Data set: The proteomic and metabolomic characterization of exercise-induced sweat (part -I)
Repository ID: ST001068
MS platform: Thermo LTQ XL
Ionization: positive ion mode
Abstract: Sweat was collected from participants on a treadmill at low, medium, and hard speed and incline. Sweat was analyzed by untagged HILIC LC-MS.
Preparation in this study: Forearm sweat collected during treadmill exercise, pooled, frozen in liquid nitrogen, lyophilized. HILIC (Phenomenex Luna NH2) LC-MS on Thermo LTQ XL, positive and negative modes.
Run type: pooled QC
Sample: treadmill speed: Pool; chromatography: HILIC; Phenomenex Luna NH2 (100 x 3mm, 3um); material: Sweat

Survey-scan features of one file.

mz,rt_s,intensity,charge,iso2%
74.060,658,2.6e5,-,-
115.086,658,2.0e5,-,-
97.039,659,1.4e5,-,-
115.086,660,1.6e5,-,-
94.062,661,2.0e5,-,-
102.127,663,6.5e5,-,-
72.081,665,1.5e5,-,-
115.086,665,2.6e5,-,-
61.039,669,3.1e5,-,-
94.062,670,1.7e5,-,-
115.087,671,1.7e5,-,-
70.065,671,1.5e5,-,-
166.086,673,2.7e5,-,-
115.086,674,2.8e5,-,-
73.076,674,1.4e5,-,-
72.081,675,1.6e5,-,-
83.060,675,1.6e5,-,-
94.062,675,2.1e5,-,-
166.086,676,1.9e5,-,-
166.086,679,2.2e5,-,-
115.086,679,2.2e5,-,-
195.124,679,1.4e5,-,-
94.062,680,1.8e5,-,-
124.100,681,6.2e5,-,-
166.086,682,1.7e5,-,-
186.877,683,1.9e5,-,-
195.122,684,1.8e5,-,-
115.086,686,3.8e5,-,-
83.060,688,2.5e5,-,-
61.039,689,3.2e5,-,-
72.081,689,1.9e5,-,-
166.086,690,2.3e5,-,-
139.119,690,9.5e5,-,-
124.100,690,5.1e5,-,-
94.062,691,3.4e5,-,-
186.874,691,3.1e5,-,-
83.060,691,1.9e5,-,-
125.986,692,1.8e5,-,-
166.086,693,2.4e5,-,-
186.875,693,2.4e5,-,-
72.081,694,2.1e5,-,-
186.870,695,2.9e5,-,-
74.060,696,2.0e5,-,-
125.986,697,1.6e5,-,-
61.039,698,2.4e5,-,-
102.128,699,2.5e5,-,-
74.060,699,1.8e5,-,-
186.880,700,2.4e5,-,-
73.076,700,1.3e5,-,-
83.060,700,2.5e5,-,-
72.081,701,1.7e5,-,-
74.060,701,2.1e5,-,-
186.863,702,2.3e5,-,-
70.065,704,1.6e5,-,-
83.060,706,2.1e5,-,-
70.065,706,1.8e5,-,-
122.085,707,2.5e5,-,-
186.887,707,2.3e5,-,-
91.052,709,1.6e5,-,-
61.039,709,1.4e5,-,-
74.060,711,2.4e5,-,-
118.086,713,9.9e5,-,-
86.096,713,3.1e5,-,-
72.081,713,1.5e5,-,-
132.102,713,2.3e6,-,-
116.070,713,1.5e6,-,-
90.055,713,3.8e6,1,-
94.062,713,4.6e5,-,-
70.065,713,1.9e5,-,-
76.039,714,1.1e6,-,-
120.065,714,2.0e5,-,-
150.058,715,1.8e5,-,-
83.060,716,2.0e5,-,-
93.065,716,1.7e5,-,-
122.084,716,4.9e5,-,-
60.057,717,5.4e5,-,-
186.872,718,2.4e5,-,-
91.052,718,2.9e5,-,-
150.058,721,2.1e5,-,-
166.086,722,3.8e5,-,-
186.873,722,3.0e5,-,-
195.122,723,1.7e5,-,-
186.858,724,1.7e5,-,-
186.881,724,2.1e5,-,-
124.100,725,1.5e5,-,-
94.062,726,2.0e5,-,-
186.883,727,2.3e5,-,-
74.060,727,2.9e5,-,-
186.872,729,2.1e5,-,-
86.096,731,2.0e5,-,-
83.060,732,1.6e5,-,-
195.124,734,1.5e5,-,-
94.062,735,1.5e5,-,-
166.086,735,1.5e5,-,-
195.123,736,1.6e5,-,-
86.096,737,1.9e5,-,-
166.086,738,1.8e5,-,-
102.127,738,8.9e5,-,-
186.884,738,2.4e5,-,-
186.874,740,2.8e5,-,-
